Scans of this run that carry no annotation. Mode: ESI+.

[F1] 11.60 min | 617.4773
559.5201	100
560.5220	48
540.0013	21
477.9866	8
558.0167	8
615.5825	7
561.5259	7
393.9700	5
455.9976	5
125.9917	3

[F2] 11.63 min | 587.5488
587.5507	100
585.5397	6

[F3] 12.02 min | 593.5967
310.3099	100
327.3362	45
311.3163	34
309.3251	27
593.5971	11
90.9800	10
328.3390	7
206.8932	6
216.9213	5
371.1630	5

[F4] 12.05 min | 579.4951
579.4988	100
216.9226	14
577.3991	7
576.4215	7
90.9763	7
371.1662	7
577.3655	5
353.2656	4
218.9225	4

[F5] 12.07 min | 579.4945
579.4938	100
216.9251	13
90.9781	11
576.4175	10
330.8464	7
231.9703	6
158.9667	5

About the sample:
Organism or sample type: Acinonyx jubatus
MS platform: maXis
Method: C18 UHPLC, maXis Q-TOF, positive mode
Material: feces
Extract: 50% methanol
Treatment: diet transition phase 2
Study: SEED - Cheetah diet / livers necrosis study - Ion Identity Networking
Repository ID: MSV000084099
